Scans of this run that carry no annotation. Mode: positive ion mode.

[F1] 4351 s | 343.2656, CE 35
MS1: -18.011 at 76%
strong (>30%): 325.3115
weak (<5%): 307.2065 314.3469

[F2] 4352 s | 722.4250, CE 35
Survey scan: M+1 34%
strong (>30%): 357.2734 384.9856 550.6316 551.7499 619.8798 632.3069 662.3846 676.1423 704.0905 705.3441

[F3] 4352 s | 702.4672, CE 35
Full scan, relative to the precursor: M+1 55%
strong (>30%): 619.7205 666.0887 684.3295
medium (5-30%): 458.5546 471.1583 621.4431 639.1688 674.9956 679.6699 685.6514

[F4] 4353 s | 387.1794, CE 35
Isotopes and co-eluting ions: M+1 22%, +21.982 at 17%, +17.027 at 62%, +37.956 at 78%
strong (>30%): 119.0361 127.0361 263.1008 265.0551 281.1537
medium (5-30%): 137.0294 144.9409 233.0439 245.0798 369.1294

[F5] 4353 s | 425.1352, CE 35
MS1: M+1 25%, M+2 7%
strong (>30%): 352.0571 364.4169 365.2684 371.1866 406.3167 407.4817 416.1908
medium (5-30%): 317.3655 351.3389 379.2099

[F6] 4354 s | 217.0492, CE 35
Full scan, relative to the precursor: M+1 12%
strong (>30%): 202.0017
medium (5-30%): 172.9694 189.0588
weak (<5%): 161.0389 203.1222

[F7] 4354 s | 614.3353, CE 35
strong (>30%): 521.8101 595.5388
medium (5-30%): 399.2451 464.1042 479.5189 554.2739 582.2175 591.7986 596.2457 605.5793

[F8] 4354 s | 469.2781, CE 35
strong (>30%): 307.2840 451.2446
medium (5-30%): 213.2303 215.1431 233.1843 305.2929 323.2901 341.2831 415.3903 433.2480

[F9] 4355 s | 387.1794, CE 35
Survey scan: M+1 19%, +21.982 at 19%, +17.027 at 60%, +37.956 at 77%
strong (>30%): 127.0407 263.0403 265.0719 281.0985
medium (5-30%): 119.0699 137.0729 145.0198 233.0130 245.0785 369.1277

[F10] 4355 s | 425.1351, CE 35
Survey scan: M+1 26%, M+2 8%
strong (>30%): 389.1153 407.3092
medium (5-30%): 277.0021 289.0520 320.8276 365.1799 383.1212 393.2747 405.9604 416.4391

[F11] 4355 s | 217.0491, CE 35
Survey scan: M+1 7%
strong (>30%): 202.0235
medium (5-30%): 173.0783 189.0329
weak (<5%): 161.0450

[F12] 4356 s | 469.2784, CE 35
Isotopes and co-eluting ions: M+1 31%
strong (>30%): 307.2697 451.3480
medium (5-30%): 173.1488 215.2209 233.2285 305.2646 323.2950 341.4043 415.2531 433.4101

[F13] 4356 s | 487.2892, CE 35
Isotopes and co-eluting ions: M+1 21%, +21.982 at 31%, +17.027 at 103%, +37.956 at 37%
strong (>30%): 441.1156 469.3938
medium (5-30%): 295.1354 368.2056 425.2436
weak (<5%): 305.3126 387.2639 406.2054 451.1885 468.3987

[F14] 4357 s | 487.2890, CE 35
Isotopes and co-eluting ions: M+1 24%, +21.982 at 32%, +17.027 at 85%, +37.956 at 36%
strong (>30%): 441.2289
medium (5-30%): 325.3494 367.0132 368.0543 425.3445 445.8298 451.2586 458.5510 468.3288 469.4089

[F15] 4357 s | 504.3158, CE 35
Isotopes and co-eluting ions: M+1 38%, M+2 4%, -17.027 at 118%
strong (>30%): 469.3092 486.2771
medium (5-30%): 325.0500 387.2662 430.9777 433.9867 441.1159 458.3653 473.4159 486.8786

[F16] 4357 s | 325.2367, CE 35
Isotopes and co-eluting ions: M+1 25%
strong (>30%): 215.2063 233.1182 269.2366 307.2309
medium (5-30%): 135.1206 149.0578 205.1423 251.2602 268.1568
weak (<5%): 289.2371

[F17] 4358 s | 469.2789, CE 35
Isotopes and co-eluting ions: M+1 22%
strong (>30%): 307.1988 308.3399 451.2877
medium (5-30%): 215.1540 233.1646 341.2265 415.3138 416.4283 433.3507 452.3626

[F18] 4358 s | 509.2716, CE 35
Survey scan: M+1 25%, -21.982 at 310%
strong (>30%): 203.0912 259.1956 347.2937 453.4019 490.3093 491.3510
medium (5-30%): 184.9625 449.3495 465.2314 472.7126

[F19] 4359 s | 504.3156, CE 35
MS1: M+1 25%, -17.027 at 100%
strong (>30%): 325.2189 469.3757 486.4768
medium (5-30%): 233.0527 307.3537 387.2597 431.0291 458.0866 468.7283 487.2512

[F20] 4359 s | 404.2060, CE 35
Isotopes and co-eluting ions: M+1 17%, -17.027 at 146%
strong (>30%): 387.0227
weak (<5%): 369.2244 385.3131

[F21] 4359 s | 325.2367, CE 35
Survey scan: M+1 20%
strong (>30%): 215.1224 233.2627 307.2295
medium (5-30%): 135.0912 205.2241 251.2014 268.1915 269.2383
weak (<5%): 149.1543 235.2323

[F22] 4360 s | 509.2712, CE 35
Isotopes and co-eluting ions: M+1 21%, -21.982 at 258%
strong (>30%): 185.0732 203.0240 259.1354 347.2691 491.3906
medium (5-30%): 426.7475 435.2651 451.4271 463.2299 490.3502

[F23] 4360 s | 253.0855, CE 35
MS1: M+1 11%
strong (>30%): 151.0687
medium (5-30%): 128.9194 152.0686 197.1462 209.0364 225.1908 235.2447 238.0799
weak (<5%): 167.1233 217.1218

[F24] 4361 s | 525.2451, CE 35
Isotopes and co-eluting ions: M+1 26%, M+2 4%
strong (>30%): 274.9530 289.1902 293.1263 349.0637 507.1266
medium (5-30%): 199.1753 400.2365 419.4642 469.2510 489.3511

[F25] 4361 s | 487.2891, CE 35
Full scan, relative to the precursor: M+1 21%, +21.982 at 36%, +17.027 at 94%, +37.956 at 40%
strong (>30%): 442.1410 470.3598
medium (5-30%): 233.1358 342.9368 395.1532 396.3422 425.3722 452.0835 460.9438 469.5025

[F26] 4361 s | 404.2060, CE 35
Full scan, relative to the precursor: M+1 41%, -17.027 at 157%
strong (>30%): 387.2368
weak (<5%): 341.2832 369.2689 385.3725

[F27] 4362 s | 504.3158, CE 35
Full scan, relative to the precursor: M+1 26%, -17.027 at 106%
strong (>30%): 431.3248 469.5528 470.3642 487.1214 487.8840
medium (5-30%): 193.0342 251.2635 326.3033 434.8474 445.5142

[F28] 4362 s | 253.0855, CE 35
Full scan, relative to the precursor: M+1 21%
strong (>30%): 150.9779
medium (5-30%): 129.0687 152.0179 184.9400 225.0585 235.2241 237.9159
weak (<5%): 123.1401 197.2390 224.0479

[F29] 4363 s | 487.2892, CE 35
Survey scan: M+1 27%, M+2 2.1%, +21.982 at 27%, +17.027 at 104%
strong (>30%): 470.3225
medium (5-30%): 269.2419 374.1801 378.3427 387.8649 395.3800 425.2547 441.8269 442.4688 458.2915

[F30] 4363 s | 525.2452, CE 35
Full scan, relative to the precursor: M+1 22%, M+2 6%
strong (>30%): 275.0920 289.1696 293.1967 349.0635 506.3779 507.4692
medium (5-30%): 363.2164 381.4681 398.4162 464.9789

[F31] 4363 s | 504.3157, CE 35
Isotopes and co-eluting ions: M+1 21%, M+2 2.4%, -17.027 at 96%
strong (>30%): 470.3939 487.2069
medium (5-30%): 296.9938 301.0737 326.3805 431.5266 434.4101 459.4925 474.7967 488.4829

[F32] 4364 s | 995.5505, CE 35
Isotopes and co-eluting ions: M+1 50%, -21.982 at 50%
strong (>30%): 477.1979 490.1849 519.3159 832.6396 860.4604 932.5414 951.6985 958.8768 976.4491 977.4786

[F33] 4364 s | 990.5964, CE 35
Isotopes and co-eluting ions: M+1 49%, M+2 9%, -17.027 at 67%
strong (>30%): 699.3995 838.6119 845.7507 854.2445 862.8617 897.9341 912.1985 972.7170
medium (5-30%): 622.3866 668.3561

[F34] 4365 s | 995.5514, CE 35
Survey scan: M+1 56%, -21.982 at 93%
strong (>30%): 519.2119 561.3068 587.1277 609.4329 741.5234 815.3903 831.7021 840.2118 914.6187 978.0862

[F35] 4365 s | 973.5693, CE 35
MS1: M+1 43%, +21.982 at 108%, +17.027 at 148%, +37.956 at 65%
strong (>30%): 517.9955 582.4325 737.7595 776.1707 800.1540 810.5289 883.9547 902.1241 955.3746 956.3647

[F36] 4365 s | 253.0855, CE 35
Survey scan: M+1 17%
strong (>30%): 150.9581
medium (5-30%): 129.0031 152.0209 225.0636 226.1748 238.0087
weak (<5%): 178.9878 183.1062 197.1581

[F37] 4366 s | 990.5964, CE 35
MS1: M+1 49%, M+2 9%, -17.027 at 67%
strong (>30%): 290.3211 505.3041 684.3710 721.4269 748.2763 776.9189 829.8428 921.0659 929.1515 932.7560

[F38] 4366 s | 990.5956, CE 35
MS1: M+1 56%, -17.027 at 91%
strong (>30%): 648.6829 746.3149 778.4731 810.1349 817.5066 821.3083 900.5946 972.6873
medium (5-30%): 559.3329 930.9319

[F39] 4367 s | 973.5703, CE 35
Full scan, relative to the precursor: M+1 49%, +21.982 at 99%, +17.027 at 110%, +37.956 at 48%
strong (>30%): 397.2570 487.1069 623.2801 629.1935 787.1799 829.5308 873.1247 889.5838 929.4799 937.5659

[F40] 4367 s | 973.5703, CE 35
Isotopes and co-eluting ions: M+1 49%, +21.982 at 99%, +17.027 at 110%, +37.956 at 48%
strong (>30%): 542.3896 610.7612 663.4571 730.7375 796.6127 808.0464 812.5634 955.7195 956.3970
medium (5-30%): 474.7641

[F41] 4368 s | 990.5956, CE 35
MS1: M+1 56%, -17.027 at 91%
strong (>30%): 426.4043 501.3410 651.2969 660.8019 697.1859 748.8304 811.4911 885.2019 947.5305 973.3848

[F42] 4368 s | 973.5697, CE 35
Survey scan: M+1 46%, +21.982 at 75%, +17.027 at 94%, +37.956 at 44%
strong (>30%): 331.1409 516.3818 582.5660 666.0016 683.4471 744.4136 812.3060 845.7443 938.6461 955.3438

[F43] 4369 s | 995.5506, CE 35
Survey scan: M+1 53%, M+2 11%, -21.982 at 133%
strong (>30%): 342.4138 624.4446 927.2815 978.5043
medium (5-30%): 469.4544 558.6754 801.5500 834.4589 879.6971 959.7258

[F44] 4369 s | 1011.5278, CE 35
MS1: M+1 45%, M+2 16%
strong (>30%): 652.9871 757.4431 758.2228
medium (5-30%): 331.2941 360.9615 505.5567 525.1379 768.1742 874.5490 987.5636

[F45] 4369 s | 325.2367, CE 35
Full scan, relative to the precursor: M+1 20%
strong (>30%): 216.1091 233.1465 234.1805 308.2467
medium (5-30%): 135.0596 136.0067 215.1262 252.2327 269.2088 307.2094

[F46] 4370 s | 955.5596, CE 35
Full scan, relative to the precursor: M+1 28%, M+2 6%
strong (>30%): 616.4919 631.7062 640.4293 672.6012 681.7504 793.3152 883.5759 901.6049 919.2325 937.6494

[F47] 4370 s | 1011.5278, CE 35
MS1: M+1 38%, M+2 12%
strong (>30%): 525.3777 757.3298 992.6699
medium (5-30%): 331.3701 390.9373 555.3322 678.4626 720.7350 734.2538 849.4836

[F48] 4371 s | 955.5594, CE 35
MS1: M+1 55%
strong (>30%): 377.9103 626.6002 644.1317 711.3765 718.5795 773.3373 783.7936 877.2557 936.6157 937.3666

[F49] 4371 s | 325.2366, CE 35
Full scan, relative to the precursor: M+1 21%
strong (>30%): 216.2441 233.1247 234.2433 308.2799
medium (5-30%): 215.1938 252.2007
weak (<5%): 121.1102 135.0885 136.0986 236.2505

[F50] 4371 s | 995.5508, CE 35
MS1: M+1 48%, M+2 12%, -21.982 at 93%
strong (>30%): 622.5059 649.7719 651.5579 909.9883 921.6254 959.7156 964.5607 978.4646
medium (5-30%): 654.9996 850.0751

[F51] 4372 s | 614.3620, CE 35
strong (>30%): 533.5798 583.9589 595.3438 596.5234
medium (5-30%): 369.2396 422.3903 523.5390 556.2065 578.4492 581.5334

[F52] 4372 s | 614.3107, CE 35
strong (>30%): 532.9401 595.2281
medium (5-30%): 190.1887 413.2994 450.3171 483.1459 553.2021 568.5361 581.3402 596.4404

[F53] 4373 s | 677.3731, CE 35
strong (>30%): 543.3322
medium (5-30%): 385.4175 506.5323 515.4186 527.3840 615.7673 617.7676 640.9868 658.9166 659.6469

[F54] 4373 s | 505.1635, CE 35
strong (>30%): 469.3519 486.4413
medium (5-30%): 233.1349 257.2648 307.2952 325.2037 367.1162 487.2061
weak (<5%): 347.9396 430.9197

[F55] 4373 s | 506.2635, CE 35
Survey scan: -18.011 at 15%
strong (>30%): 263.1352
medium (5-30%): 263.7559 307.2214 425.3277
weak (<5%): 146.9820 275.0673 289.1792 293.0748 425.9299

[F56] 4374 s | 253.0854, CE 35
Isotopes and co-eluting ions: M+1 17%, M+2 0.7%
strong (>30%): 151.0034 152.0807 153.0918
medium (5-30%): 129.0090 130.0182 198.0099 213.0943 226.1943 227.1176 239.1548

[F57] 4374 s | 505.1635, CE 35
strong (>30%): 469.3984 486.4168
medium (5-30%): 184.0547 307.2029 325.2889 335.2184 468.7875 485.4821 487.4267
weak (<5%): 336.6960

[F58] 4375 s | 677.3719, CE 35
strong (>30%): 463.9076 543.2418 658.8010 659.7208
medium (5-30%): 473.2501 514.4323 515.5311 617.3734 641.1406 668.3665

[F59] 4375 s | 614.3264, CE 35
strong (>30%): 445.8756 467.3386 554.4055 595.5224 596.4547
medium (5-30%): 237.1505 461.2900 581.0253 597.2967 599.7726

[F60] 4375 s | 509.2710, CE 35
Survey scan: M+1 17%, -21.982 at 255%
strong (>30%): 202.9931 259.0969 347.2559
medium (5-30%): 185.0188 204.0816 260.1942 348.3118 453.2252 491.3870 492.3572

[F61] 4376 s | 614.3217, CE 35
strong (>30%): 362.3094 595.4848 596.4751
medium (5-30%): 345.8060 371.0967 458.7750 531.3007 550.0507 562.1484 577.3950

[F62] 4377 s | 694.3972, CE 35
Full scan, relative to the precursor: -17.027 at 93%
strong (>30%): 521.4713 613.4402 626.8405 670.9035 676.6127
medium (5-30%): 401.3158 522.3310 656.1689 659.6086 675.6226

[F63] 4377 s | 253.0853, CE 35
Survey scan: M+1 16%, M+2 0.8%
strong (>30%): 150.9744 151.9649 153.0077
medium (5-30%): 129.0366 130.1122 166.9929 198.0872 225.9955 239.0925 240.1985

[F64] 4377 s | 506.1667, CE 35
strong (>30%): 263.1962
medium (5-30%): 307.1781 425.4138
weak (<5%): 289.1007 293.1689 487.4016

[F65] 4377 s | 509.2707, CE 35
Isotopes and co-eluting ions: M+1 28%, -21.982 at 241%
strong (>30%): 185.0810 203.1091 259.1783 347.3181
medium (5-30%): 260.1111 329.2573 451.2809 474.8604 491.3596 492.3843

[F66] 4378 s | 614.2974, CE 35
strong (>30%): 344.1443 413.2593 531.1295 539.3648 581.2505 595.4283 596.3162
medium (5-30%): 362.1064 429.3531 525.4621

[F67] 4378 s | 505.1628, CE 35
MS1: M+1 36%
strong (>30%): 263.1419
medium (5-30%): 263.7851 307.3095 425.2433
weak (<5%): 289.2116 380.2315 398.1549 425.9295 487.5114 488.4339

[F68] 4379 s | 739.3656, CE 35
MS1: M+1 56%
strong (>30%): 307.1428 452.7834 487.0818 509.4894 523.2914 539.4974 693.2750 703.0153 720.7673 721.4491

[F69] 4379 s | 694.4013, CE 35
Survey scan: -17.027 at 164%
strong (>30%): 353.2343 441.1714 442.1301 521.3348 522.2048 532.2247 533.2236 549.8527 648.2401 676.6117

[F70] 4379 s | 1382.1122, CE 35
strong (>30%): 569.4229 731.3533 1074.7446
medium (5-30%): 845.6233 1064.9841 1219.6318

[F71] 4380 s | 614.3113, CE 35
strong (>30%): 211.2368 215.2504 344.0303 361.3429 362.2175 531.2745 555.4067 581.4484 595.4749 596.5712

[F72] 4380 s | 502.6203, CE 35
strong (>30%): 419.2103 484.2881 485.3325
medium (5-30%): 289.0800 337.3203 376.6536 381.7341 475.0622 482.1390 486.8886

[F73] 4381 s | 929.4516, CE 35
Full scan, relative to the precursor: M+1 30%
strong (>30%): 381.4501 442.3096 685.9332 730.4360 733.9464 761.3110 777.7955 795.4106 843.4454 910.5823

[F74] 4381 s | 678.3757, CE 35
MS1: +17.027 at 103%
strong (>30%): 506.7561 544.2003 545.4634 551.6755 590.8082 659.6953 660.5864
medium (5-30%): 309.1829 411.2560 648.2631

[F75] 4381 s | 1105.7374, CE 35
strong (>30%): 571.2363 765.7181 793.3966 898.8192 943.5247 1012.4207 1086.8634
medium (5-30%): 797.1108 881.6356 1087.9771

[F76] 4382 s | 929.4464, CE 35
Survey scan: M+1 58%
strong (>30%): 698.2278 700.0660 760.2250 777.7281 793.6253 795.1190 862.9673 910.5067 911.3101 913.5837

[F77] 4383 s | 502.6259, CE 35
strong (>30%): 464.7059 484.3183 485.2854
medium (5-30%): 252.9927 330.1737 360.3748 395.4319 415.1143 466.4776 471.4738

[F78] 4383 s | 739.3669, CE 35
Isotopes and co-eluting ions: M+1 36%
strong (>30%): 675.3463 721.6479
medium (5-30%): 421.2894 485.1846 577.5263 632.4698 641.3878 657.6236 711.3633 720.0449

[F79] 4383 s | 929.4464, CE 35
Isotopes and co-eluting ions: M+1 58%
strong (>30%): 372.1525 590.4423 673.1558 738.3525 799.9605 803.7525 844.7170 864.6724 886.3881 911.3447

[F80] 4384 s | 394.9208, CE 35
strong (>30%): 147.1031 353.0516 354.1331 377.4073
medium (5-30%): 154.9675 237.1229 291.0684 335.1612 349.1783 376.4599

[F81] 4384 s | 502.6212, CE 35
strong (>30%): 484.3600 485.3458 493.5057
medium (5-30%): 309.3685 333.0200 358.1305 386.2147 421.6562 439.2003 456.2875

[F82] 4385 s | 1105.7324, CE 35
strong (>30%): 613.7758 628.6548 853.3236 875.9363 922.2219 943.4070 1087.2708
medium (5-30%): 469.4356 796.0390 907.6692

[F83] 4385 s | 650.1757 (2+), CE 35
strong (>30%): 524.1179
medium (5-30%): 397.9577
weak (<5%): 352.0696 603.8654

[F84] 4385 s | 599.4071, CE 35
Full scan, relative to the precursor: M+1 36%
strong (>30%): 507.3934 581.5515
medium (5-30%): 221.0779 281.2904 377.3895 489.4436 563.4608
weak (<5%): 364.1949 441.4304 493.4115

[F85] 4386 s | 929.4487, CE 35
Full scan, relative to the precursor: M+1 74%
strong (>30%): 768.5891 803.4592 840.4619 858.1531 869.7048 911.6412 912.3817 913.0141
medium (5-30%): 794.1465 888.7574

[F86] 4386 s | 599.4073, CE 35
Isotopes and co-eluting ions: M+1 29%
strong (>30%): 507.5242 581.4526
medium (5-30%): 209.0269 221.0904 281.2690 441.3834 489.4547 563.4116
weak (<5%): 359.3199 493.3534

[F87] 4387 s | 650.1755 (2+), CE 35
strong (>30%): 524.1412
medium (5-30%): 397.9927
weak (<5%): 352.1245

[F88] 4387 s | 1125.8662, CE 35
strong (>30%): 667.4892 768.7413 777.6531 791.6039 850.1274 962.2018 979.8501 1029.8896 1081.3875 1107.8591

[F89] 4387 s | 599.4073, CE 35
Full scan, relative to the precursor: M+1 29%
strong (>30%): 507.4252 508.5304 581.4861
medium (5-30%): 209.1337 221.0903 281.1895 377.2939 441.4143 563.4903 582.5550

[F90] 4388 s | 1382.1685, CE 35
strong (>30%): 731.0873 1038.2859 1182.1469 1186.6395 1195.7784 1219.4309 1363.4620
medium (5-30%): 819.3823 1354.2888

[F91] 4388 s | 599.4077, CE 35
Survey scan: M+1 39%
strong (>30%): 507.4014 581.4778
medium (5-30%): 221.0676 377.3705 391.2910 441.3986 489.4899 508.4075 563.4865 582.5469

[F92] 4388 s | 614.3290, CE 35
strong (>30%): 253.2410 277.2835 362.2339 488.4144 568.0135 595.5571 596.2735
medium (5-30%): 344.1657 361.0359 413.3348

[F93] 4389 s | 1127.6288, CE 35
strong (>30%): 1109.8423
medium (5-30%): 561.1301 602.4730 640.2202 697.1542 883.5718 957.8064 965.6370 992.5304 1108.4136

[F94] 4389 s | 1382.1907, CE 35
strong (>30%): 1358.3451
medium (5-30%): 443.2638 535.3717 731.2455 819.6504 1146.7349 1219.6509 1319.4373 1363.0353

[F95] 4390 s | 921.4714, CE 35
strong (>30%): 669.0050 839.5010 876.5421 903.5905 909.5532
medium (5-30%): 271.3235 435.1141 643.2493 749.0469 789.9295

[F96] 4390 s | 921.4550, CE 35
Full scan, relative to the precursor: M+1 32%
strong (>30%): 506.2356 547.4760 758.4894 759.8373 787.3864 793.9711 874.8239 884.4837 902.7015 903.5724

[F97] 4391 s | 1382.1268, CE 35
strong (>30%): 1113.7008 1219.5264
medium (5-30%): 569.4573 893.2300 1363.0358

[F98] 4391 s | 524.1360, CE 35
strong (>30%): 398.2942

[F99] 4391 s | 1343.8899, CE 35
strong (>30%): 623.6102 706.8696 1099.1586 1202.2971 1283.3625 1326.0852

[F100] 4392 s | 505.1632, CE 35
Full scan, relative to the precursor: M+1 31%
strong (>30%): 221.2311 281.2853 415.4245 489.3880
medium (5-30%): 206.9592 233.1612 237.1516 263.2306 299.3318 398.6749

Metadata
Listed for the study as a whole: Petroselinum crispum, blank sample
Instrument: LTQ-FT (Thermo Fisher Scientific)
Sample: cultivar: Paramount; tissue: shoot; treatment: cultivation shelf grown; organism: Petroselinum crispum
Project: LC-MS analysis of parsley
